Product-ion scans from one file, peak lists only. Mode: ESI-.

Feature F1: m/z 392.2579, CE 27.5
59.014 100

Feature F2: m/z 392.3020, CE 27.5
59.014 100

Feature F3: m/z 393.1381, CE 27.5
59.014 5
84.939 2
99.926 69
100.934 16
115.921 47
116.929 100
375.128 21
393.138 60

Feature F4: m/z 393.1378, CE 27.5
84.939 4
99.926 56
100.934 19
113.097 4
115.921 27
116.928 100
139.113 7
375.127 5
393.138 69

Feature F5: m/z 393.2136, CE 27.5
59.014 100

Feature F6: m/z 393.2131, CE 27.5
59.014 100

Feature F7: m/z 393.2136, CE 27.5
59.014 100
61.988 3
96.960 7

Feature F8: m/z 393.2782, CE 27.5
54.131 74
59.014 79
61.135 80
62.457 69
73.281 90
99.293 93
171.989 85
244.401 96
304.960 98
310.514 100

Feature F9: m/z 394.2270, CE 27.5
96.960 97
394.227 100

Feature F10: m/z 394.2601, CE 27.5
53.688 68
54.889 81
68.340 94
73.949 83
99.836 91
366.646 100

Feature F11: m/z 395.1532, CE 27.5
99.926 46
100.934 15
115.921 27
116.929 97
155.144 9
277.217 11
377.144 5
395.154 100

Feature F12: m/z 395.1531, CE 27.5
59.014 4
61.988 4
84.939 4
99.926 48
100.933 19
115.921 36
116.929 100
152.995 4
320.072 8
377.143 16
395.153 87

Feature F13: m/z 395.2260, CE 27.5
54.929 2
100.934 53
115.921 100
145.022 2
395.225 4

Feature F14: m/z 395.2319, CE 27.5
52.041 4
52.977 5
59.014 9
61.988 40
78.959 47
96.113 5
116.928 9
120.158 5
152.996 100
226.884 5
296.074 6
351.289 7
377.272 7

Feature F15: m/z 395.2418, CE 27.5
54.027 2
59.014 3
125.097 3
155.108 5
165.092 3
171.103 9
181.085 3
183.099 21
193.085 32
195.100 10
199.098 4
201.114 96
222.088 3
223.095 70
241.093 27
277.218 12
295.228 5
313.239 70
317.211 21
335.221 100
379.215 2

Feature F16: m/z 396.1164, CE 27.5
91.030 2
99.926 51
100.934 2
115.921 7
116.928 12
118.900 83
119.908 3
134.895 7
135.903 22
277.217 18
360.140 7
396.117 100

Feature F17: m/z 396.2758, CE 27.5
51.620 77
56.297 70
125.012 100
130.282 86
133.380 95
230.163 90

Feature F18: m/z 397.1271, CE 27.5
79.002 12
114.056 40
134.038 77
149.061 49
193.051 65
397.128 100

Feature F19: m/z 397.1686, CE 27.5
84.939 4
99.926 42
100.934 20
115.921 43
116.928 91
169.123 2
216.981 2
280.043 12
379.158 17
393.139 4
397.169 100

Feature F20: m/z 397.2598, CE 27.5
56.521 68
95.437 83
96.265 83
101.521 71
104.661 74
109.523 79
267.720 100
351.757 93

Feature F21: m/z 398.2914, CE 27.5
59.014 100

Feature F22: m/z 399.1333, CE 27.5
59.014 5
63.962 3
71.014 3
74.991 100
89.024 4
117.973 3
135.984 11
136.991 87
353.145 3
399.133 52

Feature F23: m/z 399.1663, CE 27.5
59.014 100

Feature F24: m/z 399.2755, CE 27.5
51.696 93
54.547 67
77.467 100
104.075 95
129.637 90
155.504 83

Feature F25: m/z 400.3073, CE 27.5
59.014 100

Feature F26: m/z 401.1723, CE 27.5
194.082 100
401.172 58

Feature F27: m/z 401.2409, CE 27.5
61.988 100

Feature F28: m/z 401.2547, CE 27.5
59.014 100

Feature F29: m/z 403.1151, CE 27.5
59.014 4
123.045 5
166.027 10
175.027 5
176.036 8
177.056 13
178.028 10
181.051 100
190.051 7
193.051 15
194.059 8
204.030 6
209.081 5
224.095 4
227.083 7
239.119 11
241.098 5
255.076 4
255.113 4
268.084 6
269.092 5
271.071 4
281.092 6
283.109 22
309.088 16
327.100 16
371.089 6
403.113 98

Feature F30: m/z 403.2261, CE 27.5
59.014 100
102.089 11
142.037 12
261.048 14

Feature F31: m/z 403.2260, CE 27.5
59.014 100
77.023 57
129.123 78
142.019 76

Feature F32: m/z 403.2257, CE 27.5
59.014 100
62.986 17
79.934 15
98.019 15
112.839 16
200.093 16
374.787 17

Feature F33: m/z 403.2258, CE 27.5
82.950 73
85.934 67
161.050 86
258.164 85
261.111 79
269.741 98
292.029 100
312.078 83

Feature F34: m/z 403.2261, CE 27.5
59.014 100
61.988 48
148.122 20
153.042 17

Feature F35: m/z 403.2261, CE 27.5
59.014 100
169.028 17
189.223 16
249.158 16
338.005 16

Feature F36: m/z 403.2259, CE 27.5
59.014 100
61.988 16
75.018 17
152.846 17
240.978 18
301.319 20

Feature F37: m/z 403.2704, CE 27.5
59.014 100

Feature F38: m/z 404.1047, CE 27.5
61.988 100
404.105 2

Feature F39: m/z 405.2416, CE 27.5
97.993 39
136.043 40
156.896 42
345.205 100

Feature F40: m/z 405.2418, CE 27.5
51.047 82
58.942 76
59.014 97
105.938 81
375.339 100

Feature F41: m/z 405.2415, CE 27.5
59.014 93
82.015 91
99.093 100
196.963 100
212.080 98

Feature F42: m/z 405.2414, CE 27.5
57.021 76
83.980 100
129.155 88
138.061 93
250.217 93

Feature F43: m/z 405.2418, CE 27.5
56.331 87
59.547 75
63.572 74
81.002 85
108.206 91
143.367 97
231.907 100
256.547 87
269.700 97

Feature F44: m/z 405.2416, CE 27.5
52.906 74
163.093 88
363.209 100

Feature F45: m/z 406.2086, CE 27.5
61.988 100
96.960 4
113.036 2

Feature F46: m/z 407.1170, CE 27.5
78.959 2
96.960 2
99.926 49
100.934 11
115.921 41
116.928 94
137.098 2
209.118 8
239.202 42
268.028 2
309.044 2
407.117 100

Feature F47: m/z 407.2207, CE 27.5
59.014 4
78.959 8
96.960 6
110.985 9
167.011 13
185.022 4
200.963 3
239.202 100
335.181 5
407.221 49

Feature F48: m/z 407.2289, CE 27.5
59.014 100

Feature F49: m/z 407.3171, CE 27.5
95.050 16
124.016 3
139.040 100
407.316 5

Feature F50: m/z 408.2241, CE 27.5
61.988 100
79.957 4
96.960 5

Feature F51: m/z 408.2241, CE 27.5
61.988 100
79.957 4
96.960 5

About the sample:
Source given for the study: Astragalus membranaceus
MS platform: Q Exactive
Title: Reference metabolome of Astragalus membranaceus, several tissues, redundant spectra removed
